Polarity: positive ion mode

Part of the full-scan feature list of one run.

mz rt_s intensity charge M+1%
691.408 956 5.4e1 - -
527.378 956 5.3e1 - -
681.409 956 4.6e1 - -
686.438 956 3.9e1 - -
503.352 956 3.7e1 - -
601.435 957 1.6e2 1 36
615.408 957 1.4e2 - -
649.413 957 1.2e2 - -
583.424 957 7.7e1 - -
939.598 957 6.9e1 - -
598.487 957 5.4e1 - -
687.264 957 4.9e1 - -
435.288 957 1.3e2 - -
616.414 957 1.2e2 - -
632.407 957 7.8e1 - -
695.418 957 5.6e1 - -
352.320 957 5.5e1 - -
647.403 957 5.0e1 - -
672.417 957 4.9e1 - -
569.427 957 4.4e1 - -
817.511 957 3.7e1 - -
341.209 957 3.6e1 - -
633.419 958 1.6e2 1 51
317.211 958 1.6e2 1 22
451.285 958 1.2e2 1 41
316.201 958 8.7e1 - -
467.280 958 6.1e1 - -
677.381 958 5.0e1 - -
102.074 958 4.9e1 - -
715.456 958 4.2e1 - -
221.153 958 3.9e1 - -
289.182 958 3.6e1 - -
383.258 958 1.4e2 - -
665.403 958 8.4e1 1 49
381.240 958 6.9e1 - -
704.422 958 4.6e1 - -
667.413 958 4.3e1 - -
291.196 958 4.3e1 - -
434.281 958 4.0e1 - -
953.567 959 9.5e1 1 74
645.271 959 8.3e1 - -
650.431 959 7.7e1 - -
631.395 959 6.8e1 - -
554.499 959 5.9e1 - -
343.223 959 5.2e1 - -
911.538 959 4.1e1 - -
229.142 959 4.1e1 - -
436.296 959 3.7e1 - -
595.474 959 9.1e1 - -
573.491 959 7.4e1 - -
681.394 959 5.7e1 - -
677.390 959 5.1e1 - -
313.269 959 5.0e1 - -
592.502 960 9.0e1 - -
729.443 960 6.5e1 - -
758.554 960 5.2e1 - -
312.321 960 5.1e1 - -
391.286 960 5.4e1 - -
655.278 960 4.9e1 - -
103.958 960 4.1e1 - -
714.466 960 3.7e1 - -
335.260 961 5.3e1 - -
871.511 961 3.9e1 - -
681.414 961 3.8e1 - -
647.393 962 4.9e1 - -
827.477 962 1.9e2 1 57
627.468 962 1.7e2 1 55
889.579 962 5.7e1 1 72
529.398 962 4.9e1 - -
789.519 963 1.7e2 1 49
627.462 963 1.7e2 1 56
383.364 963 9.1e1 - -
745.430 963 9.0e1 - -
834.569 963 7.5e1 - -
801.449 963 5.1e1 - -
543.372 963 5.0e1 1 30
503.335 963 4.7e1 - -
819.462 963 4.2e1 - -
426.396 963 8.2e1 - -
779.436 964 4.9e1 - -
596.473 964 4.1e1 - -
599.402 964 5.5e1 - -
144.984 964 5.1e1 - -
489.354 964 4.4e1 - -
616.421 964 4.1e1 - -
583.412 965 5.9e1 - -
597.482 965 5.4e1 - -
381.238 965 5.2e1 - -
106.908 966 1.0e2 - -
102.129 966 9.5e1 - -
607.295 966 7.9e1 - -
650.440 966 5.2e1 - -
933.654 966 6.1e1 - -
597.487 966 5.9e1 - -
649.420 966 4.4e1 - -
142.099 966 3.9e1 - -
384.366 966 3.7e1 - -
721.429 967 5.3e1 - -
726.508 967 5.0e1 1 48
710.365 967 4.8e1 - -
711.384 968 1.1e2 1 57
620.264 968 7.9e1 - -
338.339 968 4.2e1 - -
724.492 968 7.1e1 - -
410.385 968 6.5e1 - -
710.373 968 4.9e1 - -
190.956 968 3.8e1 - -
731.479 969 6.4e1 - -
617.429 969 9.2e1 - -
599.417 969 8.2e1 - -
451.287 969 5.8e1 - -
815.520 969 4.9e1 - -
315.191 969 3.9e1 - -
319.304 969 3.7e1 - -
651.438 969 3.7e1 - -
570.509 970 1.7e2 - -
317.206 970 7.1e1 - -
435.286 970 5.4e1 - -
615.402 970 5.2e1 - -
529.389 970 5.2e1 - -
315.197 970 4.6e1 - -
409.382 970 1.9e2 - -
571.497 970 9.9e1 - -
653.292 970 4.7e1 - -
616.418 970 4.6e1 - -
747.451 970 3.8e1 - -
617.421 971 8.2e1 - -
640.288 971 7.9e1 - -
391.280 971 5.0e1 - -
229.142 971 4.2e1 - -
381.240 971 3.7e1 - -
601.427 971 9.4e1 - -
587.466 971 4.2e1 - -
638.275 972 6.9e1 - -
584.429 972 6.6e1 - -
585.427 972 6.0e1 - -
567.415 972 4.3e1 - -
425.373 972 4.2e1 - -
721.450 972 4.6e1 - -
413.375 973 7.7e1 1 34
433.331 973 7.4e1 - -
738.545 973 6.7e1 - -
716.571 974 1.9e2 1 39
554.519 974 9.2e1 - -
738.555 974 7.0e1 - -
630.285 975 1.7e2 1 26
111.017 975 4.6e1 - -
677.273 976 1.1e2 - -
643.293 976 9.2e1 - -
661.274 976 6.7e1 - -
1253.568 976 3.8e1 1 88
1230.583 977 1.6e2 - -
389.136 977 8.9e1 - -
1251.547 977 8.0e1 1 71
257.132 977 8.0e1 - -
708.299 977 4.4e1 - -
320.141 977 4.1e1 - -
1212.579 977 1.9e2 - -
1245.573 977 1.6e2 1 67
1279.570 977 9.8e1 1 76
729.296 977 7.9e1 - -
727.275 977 6.5e1 - -
273.129 977 5.7e1 - -
1277.556 977 5.3e1 1 86
1295.562 977 4.2e1 - -
1261.570 978 1.3e2 1 71
663.306 978 1.0e2 - -
751.177 978 7.1e1 1 55
1231.571 978 6.8e1 - -
718.292 978 5.7e1 - -
283.147 978 5.4e1 - -
713.296 978 1.7e2 - -
612.556 978 1.5e2 - -
681.312 978 1.3e2 - -
662.301 978 1.3e2 - -
595.262 978 1.2e2 - -
682.322 978 1.0e2 - -
1227.560 978 9.3e1 1 94
723.297 978 6.4e1 - -
742.295 978 5.9e1 - -
735.286 978 4.9e1 - -
709.279 978 4.5e1 - -
731.289 978 4.0e1 - -
319.643 978 3.6e1 - -
664.314 979 1.9e2 - -
680.312 979 1.7e2 - -
666.324 979 1.5e2 - -
710.298 979 1.2e2 - -
711.291 979 1.1e2 - -
741.282 979 1.0e2 1 55
1247.577 979 7.9e1 - -
626.290 979 7.1e1 - -
1217.043 979 5.2e1 - -
746.306 979 5.1e1 - -
1243.559 979 4.8e1 1 109
676.299 979 4.5e1 - -
1319.483 979 4.4e1 - -
593.270 979 3.7e1 - -
665.318 979 1.9e2 - -
702.292 979 1.3e2 - -
